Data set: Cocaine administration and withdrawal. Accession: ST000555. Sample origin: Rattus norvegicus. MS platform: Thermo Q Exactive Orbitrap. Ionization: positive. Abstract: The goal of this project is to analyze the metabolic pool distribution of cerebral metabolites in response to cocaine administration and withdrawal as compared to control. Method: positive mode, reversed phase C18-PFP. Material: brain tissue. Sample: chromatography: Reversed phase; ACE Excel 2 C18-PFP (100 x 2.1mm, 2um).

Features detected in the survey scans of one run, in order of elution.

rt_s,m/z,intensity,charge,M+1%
183,216.1,6.2e4,-,-
183,346.3,6.2e4,-,-
183,685.3,5.6e4,-,-
183,693.4,5.6e4,-,-
183,913.1,5.5e4,-,-
183,627.8,5.2e4,-,-
183,670.9,5.2e4,-,-
183,836.9,5.0e4,-,-
183,348.3,4.0e4,-,-
183,713.5,3.9e4,-,-
183,273.3,3.8e4,-,-
183,850.0,3.6e4,-,-
183,990.5,3.4e4,-,-
183,615.3,3.4e4,-,-
183,985.0,3.3e4,-,-
184,897.8,1.4e5,1,26
184,968.7,7.0e4,-,-
184,730.3,6.5e4,-,-
184,781.0,6.1e4,-,-
184,923.6,5.8e4,-,-
184,986.0,5.4e4,-,-
184,606.0,5.4e4,-,-
184,629.0,5.3e4,-,-
184,926.5,4.5e4,-,-
184,358.2,4.4e4,-,-
184,127.2,4.3e4,-,-
184,939.3,4.2e4,-,-
184,564.1,4.2e4,-,-
184,726.1,4.0e4,-,-
184,700.8,3.7e4,-,-
184,782.8,3.5e4,-,-
184,964.8,5.4e4,-,-
184,778.3,5.4e4,-,-
184,756.5,5.2e4,-,-
184,863.7,4.0e4,-,-
184,852.1,3.9e4,-,-
185,799.1,9.9e4,-,-
185,777.9,9.5e4,-,-
185,743.1,6.8e4,-,-
185,707.8,6.2e4,-,-
185,912.4,4.9e4,-,-
185,634.4,4.8e4,-,-
185,566.5,4.7e4,-,-
185,983.7,4.4e4,1,97
185,960.6,8.2e4,1,29
185,998.6,7.4e4,1,64
185,666.5,7.1e4,-,-
185,784.0,6.9e4,-,-
185,896.9,5.8e4,-,-
185,322.2,5.1e4,-,-
185,613.1,5.0e4,-,-
185,966.5,4.9e4,-,-
185,643.9,4.7e4,-,-
185,576.5,4.5e4,-,-
185,890.4,3.6e4,-,-
185,854.6,1.4e5,-,-
185,776.8,7.3e4,-,-
185,578.9,5.6e4,-,-
185,612.5,4.1e4,-,-
186,794.7,8.4e4,-,-
186,332.3,6.5e4,1,32
186,965.9,6.2e4,-,-
186,766.0,5.3e4,-,-
186,821.5,4.7e4,-,-
186,741.3,3.7e4,-,-
186,805.7,3.6e4,-,-
186,481.5,3.5e4,-,-
186,831.9,3.5e4,-,-
186,578.2,3.5e4,-,-
186,742.0,1.6e5,-,-
186,95.5,8.7e4,-,-
186,747.3,5.1e4,-,-
186,882.1,4.9e4,1,41
186,842.9,4.9e4,-,-
186,575.5,4.6e4,-,-
186,705.0,3.6e4,-,-
186,646.8,3.3e4,-,-
187,742.6,1.4e5,-,-
187,731.1,1.0e5,-,-
187,504.4,5.5e4,-,-
187,802.4,4.7e4,-,-
187,621.7,4.3e4,-,-
187,727.4,4.0e4,-,-
187,864.7,3.9e4,-,-
187,279.3,1.2e5,1,25
187,776.2,1.0e5,-,-
187,750.0,8.5e4,1,48
187,613.7,5.6e4,-,-
187,619.9,5.5e4,-,-
187,600.3,3.9e4,-,-
187,650.7,1.5e5,1,58
187,777.3,1.5e5,-,-
187,774.2,1.3e5,-,-
187,585.4,8.7e4,-,-
187,853.5,7.8e4,-,-
187,818.9,7.2e4,-,-
187,611.0,6.8e4,-,-
187,804.3,6.1e4,-,-
187,785.1,5.5e4,-,-
187,781.5,5.5e4,-,-
187,507.9,5.2e4,-,-
187,834.7,4.6e4,-,-
187,275.2,4.6e4,-,-
187,611.6,4.5e4,-,-
187,641.0,4.3e4,-,-
187,172.2,4.2e4,-,-
187,261.2,4.1e4,-,-
187,870.7,4.0e4,-,-
187,529.6,3.4e4,-,-
187,787.9,3.3e4,-,-
188,825.1,8.6e4,-,-
188,827.6,7.7e4,-,-
188,877.5,7.0e4,-,-
188,570.0,6.9e4,-,-
188,636.6,6.2e4,-,-
188,957.5,6.1e4,-,-
188,618.5,4.9e4,-,-
188,841.1,4.5e4,-,-
188,646.0,4.4e4,-,-
188,658.1,4.3e4,-,-
188,620.5,4.3e4,-,-
188,789.6,4.1e4,-,-
188,622.6,3.9e4,-,-
188,190.1,3.6e4,-,-
188,838.6,3.6e4,-,-
188,548.8,3.5e4,-,-
188,652.2,9.7e4,-,-
188,637.2,6.8e4,-,-
188,817.6,6.6e4,-,-
188,815.4,6.6e4,-,-
188,931.4,6.2e4,1,61
188,858.5,5.9e4,1,72
188,833.5,5.2e4,-,-
188,569.1,5.0e4,-,-
188,711.4,3.9e4,-,-
188,685.5,3.8e4,-,-
188,838.2,3.8e4,-,-
188,678.7,3.6e4,-,-
189,763.3,1.2e5,-,-
189,171.1,6.5e4,-,-
189,746.0,6.2e4,-,-
189,614.7,5.3e4,1,56
189,948.0,5.1e4,-,-
189,796.7,5.0e4,-,-
189,834.1,4.7e4,-,-
189,783.5,4.5e4,-,-
189,689.0,4.0e4,-,-
189,627.3,4.0e4,-,-
189,239.1,1.5e5,1,13
189,659.6,1.1e5,-,-
189,785.8,1.0e5,-,-
189,449.8,9.5e4,1,29
189,814.8,9.4e4,-,-
189,824.2,9.4e4,-,-
189,283.8,8.7e4,-,-
189,378.2,8.7e4,1,25
189,638.5,7.0e4,-,-
189,741.6,6.3e4,-,-
189,968.6,6.3e4,-,-
189,694.3,6.3e4,-,-
189,737.1,5.9e4,-,-
189,156.1,5.5e4,-,-
189,653.6,4.8e4,1,66
189,637.5,4.5e4,-,-
189,565.3,4.3e4,-,-
189,851.2,4.1e4,-,-
189,972.4,3.7e4,-,-
189,750.5,3.6e4,-,-
189,605.9,1.3e5,-,-
189,727.1,1.1e5,-,-
189,138.2,1.1e5,-,-
189,868.3,1.0e5,-,-
189,810.2,1.0e5,-,-
189,639.2,8.4e4,-,-
189,895.6,7.4e4,1,81
189,728.6,7.4e4,-,-
189,816.5,7.1e4,-,-
189,726.2,6.8e4,-,-
189,946.3,5.4e4,1,37
189,921.9,5.4e4,-,-
189,660.3,5.3e4,-,-
189,798.4,5.3e4,-,-
189,884.1,4.0e4,-,-
189,970.4,3.6e4,-,-
189,987.7,3.4e4,-,-
190,993.3,1.5e5,1,63
190,773.2,1.0e5,-,-
190,607.9,8.6e4,-,-
190,906.4,7.1e4,-,-
190,868.8,7.0e4,-,-
190,686.1,6.9e4,1,54
190,617.3,6.7e4,-,-
190,849.5,6.2e4,-,-
190,680.7,6.1e4,-,-
190,822.0,5.9e4,-,-
190,616.5,5.1e4,-,-
190,953.6,4.4e4,1,61
190,707.9,4.0e4,-,-
190,506.1,3.8e4,-,-
190,819.2,3.6e4,1,65
